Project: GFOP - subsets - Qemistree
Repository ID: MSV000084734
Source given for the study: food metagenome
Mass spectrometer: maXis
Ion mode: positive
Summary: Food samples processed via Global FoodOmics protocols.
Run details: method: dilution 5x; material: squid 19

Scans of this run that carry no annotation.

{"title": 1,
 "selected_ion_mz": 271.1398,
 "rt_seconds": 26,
 "msms": [[70.066,5],[130.101,10],[137.045,100],[138.048,8],[166.087,23],[271.141,6]]}

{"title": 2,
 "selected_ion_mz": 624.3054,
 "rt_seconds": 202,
 "msms": [[477.989,4],[540.007,10],[622.029,100]]}

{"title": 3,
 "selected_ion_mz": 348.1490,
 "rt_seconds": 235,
 "msms": [[93.072,9],[120.084,9],[121.065,21],[123.084,10],[125.061,9],[126.025,8],[135.115,7],[145.103,23],[149.062,6],[163.083,6],[163.112,100],[164.115,13],[165.119,7],[177.127,16],[187.112,6],[195.137,5],[205.120,18],[274.077,11],[312.126,7],[330.140,31],[331.146,8]]}

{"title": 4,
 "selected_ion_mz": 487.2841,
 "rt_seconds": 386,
 "msms": [[86.098,14],[104.108,43],[105.111,7],[146.983,23],[184.073,11],[212.057,4],[216.980,6],[240.103,4],[285.245,27],[409.168,4],[431.217,100],[432.225,16],[439.179,5],[447.189,4],[450.303,13],[451.303,6],[487.282,5]]}

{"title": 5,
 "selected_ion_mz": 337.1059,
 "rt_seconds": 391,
 "msms": [[104.105,4],[112.990,4],[125.002,5],[131.001,7],[180.960,6],[184.076,25],[228.979,4],[244.029,4],[337.107,100]]}

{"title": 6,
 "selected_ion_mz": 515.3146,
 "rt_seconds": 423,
 "msms": [[86.098,7],[104.108,34],[146.983,11],[184.072,10],[212.054,5],[313.272,29],[459.249,100],[460.249,17],[478.321,6],[515.317,7]]}

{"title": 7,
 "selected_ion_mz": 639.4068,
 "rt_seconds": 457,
 "msms": [[140.070,12],[158.082,15],[176.090,7],[220.038,10],[367.320,18],[568.339,6],[586.350,9],[604.350,4],[639.409,100]]}

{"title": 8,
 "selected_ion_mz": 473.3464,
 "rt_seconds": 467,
 "msms": [[473.346,100]]}

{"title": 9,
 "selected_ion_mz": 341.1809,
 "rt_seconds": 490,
 "msms": [[110.978,4],[123.011,5],[137.029,4],[201.043,5],[202.051,4],[223.068,6],[229.077,5],[241.069,7],[251.098,6],[269.104,6],[341.180,100]]}

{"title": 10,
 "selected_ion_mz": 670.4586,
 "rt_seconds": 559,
 "msms": [[184.073,12],[622.036,5],[667.406,5],[668.417,7],[670.455,100]]}

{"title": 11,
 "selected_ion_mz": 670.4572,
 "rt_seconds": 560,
 "msms": [[184.076,10],[667.409,7],[670.456,100]]}

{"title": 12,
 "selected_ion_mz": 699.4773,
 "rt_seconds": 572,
 "msms": [[184.075,98],[313.277,4],[339.290,20],[699.480,100]]}

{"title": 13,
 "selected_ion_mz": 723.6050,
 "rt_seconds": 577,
 "msms": [[184.074,82],[185.078,9],[339.291,5],[361.275,13],[549.492,5],[550.503,4],[720.560,7],[721.569,4],[723.605,100]]}

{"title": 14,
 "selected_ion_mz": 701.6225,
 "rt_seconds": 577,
 "msms": [[184.074,100],[313.273,5],[339.291,32],[340.298,7],[384.329,15],[401.354,7],[561.525,4],[665.600,5],[698.470,9],[698.975,5],[699.474,6],[699.984,5]]}

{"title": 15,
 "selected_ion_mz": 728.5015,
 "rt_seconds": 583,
 "msms": [[109.100,3],[184.075,62],[185.076,3],[265.254,4],[292.300,5],[305.284,3],[308.294,3],[339.292,60],[340.293,12],[362.279,4],[390.278,10],[391.283,4],[587.534,4],[588.535,3],[728.500,100]]}

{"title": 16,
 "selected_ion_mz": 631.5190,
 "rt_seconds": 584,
 "msms": [[135.117,4],[140.048,15],[236.238,30],[237.242,6],[280.264,22],[281.270,6],[474.470,81],[475.474,35],[476.480,9],[492.480,100],[493.482,59],[494.489,5]]}

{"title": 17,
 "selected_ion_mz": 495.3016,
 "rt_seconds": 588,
 "msms": [[184.075,3],[492.556,1],[493.229,2],[495.302,100]]}

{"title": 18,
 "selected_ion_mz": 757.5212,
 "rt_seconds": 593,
 "msms": [[184.075,100],[185.079,6],[755.458,9],[757.519,71]]}

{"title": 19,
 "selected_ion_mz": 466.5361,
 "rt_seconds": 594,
 "msms": [[184.075,4],[464.516,11],[466.537,100]]}

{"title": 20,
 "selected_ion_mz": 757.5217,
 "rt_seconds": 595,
 "msms": [[184.074,77],[185.080,5],[577.525,5],[755.457,8],[757.521,100]]}

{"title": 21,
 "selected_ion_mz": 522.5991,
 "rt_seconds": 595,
 "msms": [[270.320,4],[522.600,100]]}

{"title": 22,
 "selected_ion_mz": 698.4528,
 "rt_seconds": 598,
 "msms": [[184.074,13],[185.077,2],[279.271,3],[311.257,13],[312.264,3],[313.273,6],[337.273,9],[339.292,16],[340.294,3],[364.263,5],[390.281,4],[561.520,2],[675.445,7],[675.947,5],[676.455,2],[698.453,100]]}

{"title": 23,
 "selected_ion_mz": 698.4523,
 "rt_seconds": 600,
 "msms": [[87.045,3],[95.086,5],[184.075,16],[219.214,3],[279.269,2],[292.300,3],[307.297,3],[311.261,18],[312.263,3],[313.278,6],[337.277,13],[339.291,27],[340.290,3],[364.266,4],[475.291,3],[530.499,3],[559.512,4],[675.449,5],[675.957,4],[698.452,100]]}

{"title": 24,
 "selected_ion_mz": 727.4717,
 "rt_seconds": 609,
 "msms": [[95.086,3],[135.120,3],[146.981,5],[184.048,3],[184.075,33],[292.303,4],[305.283,3],[308.293,4],[337.275,20],[338.277,4],[339.290,59],[340.295,12],[341.303,3],[390.279,10],[417.246,3],[545.457,7],[587.539,4],[588.542,3],[589.518,2],[669.450,5],[704.474,6],[704.981,4],[727.472,100]]}

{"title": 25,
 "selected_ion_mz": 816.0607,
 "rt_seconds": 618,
 "msms": [[184.074,100],[185.076,5],[816.064,38]]}

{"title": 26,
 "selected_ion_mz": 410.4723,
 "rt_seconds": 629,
 "msms": [[184.077,13],[410.475,100]]}

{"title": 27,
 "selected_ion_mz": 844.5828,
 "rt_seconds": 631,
 "msms": [[117.089,2],[184.075,21],[186.127,2],[244.165,1],[389.257,1],[447.298,1],[505.331,1],[563.381,2],[564.383,1],[621.419,2],[679.464,1],[737.496,1],[738.491,1],[782.570,1],[783.568,1],[842.571,2],[842.652,1],[842.701,1],[844.581,100]]}

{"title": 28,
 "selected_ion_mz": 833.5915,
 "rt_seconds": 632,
 "msms": [[115.077,5],[117.093,12],[157.101,7],[157.123,6],[175.133,6],[184.074,100],[185.079,5],[186.124,7],[215.146,6],[233.176,6],[313.198,5],[389.255,12],[447.293,9],[505.333,10],[563.378,9],[564.383,5],[621.422,12],[649.527,5],[651.531,7],[679.464,12],[737.499,8]]}

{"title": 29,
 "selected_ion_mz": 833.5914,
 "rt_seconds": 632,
 "msms": [[99.080,4],[115.077,4],[117.091,9],[157.105,9],[175.132,6],[184.074,100],[185.077,5],[186.124,5],[233.176,5],[313.197,6],[389.252,12],[445.278,5],[447.297,12],[448.298,5],[505.335,11],[563.381,12],[621.418,11],[622.421,4],[649.520,4],[651.535,7],[679.466,9],[737.505,5],[738.508,5],[795.548,6]]}

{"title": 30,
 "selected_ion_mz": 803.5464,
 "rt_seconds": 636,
 "msms": [[157.123,4],[184.074,100],[185.078,5],[417.246,11],[475.288,8],[533.333,4],[591.369,6],[649.419,6],[707.471,5],[765.484,5],[799.487,5],[800.485,10],[801.526,6],[801.634,5]]}

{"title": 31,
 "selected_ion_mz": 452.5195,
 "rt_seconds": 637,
 "msms": [[452.426,4],[452.521,100]]}

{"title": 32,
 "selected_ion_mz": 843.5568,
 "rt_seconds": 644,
 "msms": [[115.078,2],[184.075,10],[200.122,2],[417.246,3],[475.294,1],[478.326,1],[533.329,1],[592.396,1],[649.413,2],[707.445,2],[765.495,1],[782.572,2],[820.559,1],[821.064,1],[841.075,2],[841.585,1],[843.557,100]]}

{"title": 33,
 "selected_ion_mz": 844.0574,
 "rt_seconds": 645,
 "msms": [[87.048,1],[184.074,9],[200.123,2],[258.163,1],[261.171,1],[475.287,2],[478.333,2],[533.337,2],[534.337,2],[591.372,2],[592.370,1],[649.411,2],[650.416,2],[707.467,2],[765.505,2],[782.560,1],[820.549,3],[821.057,2],[821.542,1],[823.548,2],[824.546,1],[841.597,1],[842.525,1],[844.058,100]]}

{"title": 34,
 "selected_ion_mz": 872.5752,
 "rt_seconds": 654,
 "msms": [[87.045,2],[99.082,1],[157.122,2],[184.073,1],[200.121,2],[417.244,2],[523.467,1],[531.311,1],[533.329,3],[577.526,2],[591.374,3],[649.415,2],[707.446,1],[708.457,2],[765.492,3],[766.500,2],[824.523,1],[849.584,1],[850.096,2],[869.700,1],[870.083,2],[870.594,2],[872.577,100]]}

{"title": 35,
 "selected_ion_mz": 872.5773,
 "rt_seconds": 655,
 "msms": [[87.047,2],[99.081,1],[117.092,1],[184.074,3],[200.121,2],[258.166,1],[417.244,1],[475.292,3],[533.333,2],[591.371,2],[592.383,1],[649.419,2],[650.412,1],[707.452,2],[765.506,1],[823.549,1],[850.077,2],[870.600,2],[872.577,100]]}

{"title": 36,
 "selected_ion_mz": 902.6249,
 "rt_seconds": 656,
 "msms": [[175.137,2],[186.122,2],[233.175,2],[389.255,3],[447.290,2],[505.337,1],[549.488,4],[563.375,1],[573.492,3],[574.489,2],[575.504,3],[577.520,3],[578.527,2],[599.509,2],[603.542,3],[621.416,3],[899.769,2],[900.784,4],[902.624,100]]}

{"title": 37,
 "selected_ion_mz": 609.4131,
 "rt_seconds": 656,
 "msms": [[280.265,6],[297.293,5],[310.312,13],[563.556,5],[607.432,5],[607.526,5],[609.413,100]]}

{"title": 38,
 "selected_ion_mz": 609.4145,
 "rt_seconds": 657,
 "msms": [[282.278,5],[310.312,4],[325.327,3],[606.432,6],[609.415,100]]}

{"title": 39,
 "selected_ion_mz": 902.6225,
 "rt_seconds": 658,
 "msms": [[184.078,2],[233.175,1],[389.248,1],[447.299,2],[505.341,2],[549.485,3],[550.499,2],[551.509,2],[563.374,2],[573.473,1],[575.502,1],[576.511,1],[577.522,2],[578.525,2],[599.499,3],[601.508,2],[603.513,1],[621.423,2],[622.425,1],[679.469,2],[795.534,1],[899.778,2],[900.790,1],[902.625,100]]}

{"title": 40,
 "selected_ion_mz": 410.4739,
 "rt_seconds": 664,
 "msms": [[410.473,100]]}

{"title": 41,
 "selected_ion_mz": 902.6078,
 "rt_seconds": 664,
 "msms": [[200.118,3],[417.249,3],[533.337,3],[549.493,5],[551.509,3],[573.488,3],[575.501,5],[576.511,3],[577.516,5],[578.524,3],[591.377,3],[599.504,5],[601.520,4],[603.525,3],[649.414,4],[707.463,5],[765.487,4],[899.117,4],[899.763,4],[900.118,3],[900.629,2],[900.713,2],[900.798,3],[902.611,100]]}

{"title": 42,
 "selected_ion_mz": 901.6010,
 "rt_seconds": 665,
 "msms": [[87.045,2],[99.079,2],[200.123,1],[258.164,2],[417.250,2],[475.282,3],[476.300,1],[533.333,2],[534.338,1],[549.491,2],[575.502,2],[576.504,2],[577.518,2],[578.524,1],[591.372,2],[599.505,1],[601.528,1],[649.417,2],[707.447,2],[765.495,2],[823.541,1],[824.564,1],[878.608,1],[881.595,1],[899.109,1],[899.627,2],[899.769,2],[901.599,100]]}

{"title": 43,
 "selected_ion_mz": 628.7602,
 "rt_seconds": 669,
 "msms": [[625.317,5],[625.386,5],[626.307,5],[626.382,4],[628.761,100]]}

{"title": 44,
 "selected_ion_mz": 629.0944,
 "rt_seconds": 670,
 "msms": [[628.079,6],[628.418,8],[628.762,97],[629.096,100],[629.309,5],[629.431,57],[629.567,6]]}

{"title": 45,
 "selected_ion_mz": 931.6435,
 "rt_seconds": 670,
 "msms": [[186.126,2],[206.141,2],[505.326,2],[564.382,2],[577.516,3],[599.502,2],[601.511,2],[679.462,3],[853.583,2],[931.644,100]]}

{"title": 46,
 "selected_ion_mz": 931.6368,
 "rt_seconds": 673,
 "msms": [[117.094,2],[186.127,3],[206.139,2],[475.299,2],[533.334,2],[563.379,2],[564.380,2],[576.504,2],[601.525,2],[621.412,2],[679.465,2],[737.507,2],[929.661,2],[931.638,100]]}

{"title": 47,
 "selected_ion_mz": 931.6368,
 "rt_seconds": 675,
 "msms": [[87.045,1],[99.081,2],[157.123,2],[175.130,2],[331.212,1],[417.246,2],[475.288,2],[533.325,2],[534.331,1],[563.377,2],[591.372,2],[599.506,1],[621.424,2],[649.415,2],[679.465,2],[707.462,1],[765.493,2],[824.552,1],[908.118,1],[928.629,1],[929.145,1],[929.649,2],[931.635,100]]}

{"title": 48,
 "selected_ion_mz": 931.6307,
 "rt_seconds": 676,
 "msms": [[87.045,3],[200.121,2],[475.287,4],[575.513,1],[577.523,2],[591.375,2],[601.507,2],[621.410,2],[649.418,3],[707.455,3],[765.503,2],[823.528,2],[825.537,1],[881.592,1],[907.623,2],[908.120,2],[928.646,3],[931.625,100]]}

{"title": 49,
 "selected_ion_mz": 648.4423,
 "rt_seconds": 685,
 "msms": [[264.271,25],[265.267,4],[282.278,5],[621.411,4],[646.554,3],[648.439,100]]}

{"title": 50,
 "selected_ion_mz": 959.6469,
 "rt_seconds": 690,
 "msms": [[99.082,2],[117.092,2],[200.121,2],[417.238,2],[476.292,2],[591.373,2],[957.155,3],[957.660,3],[959.639,100]]}

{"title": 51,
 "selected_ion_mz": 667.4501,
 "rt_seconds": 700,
 "msms": [[409.270,4],[646.427,4],[652.112,4],[667.449,100]]}
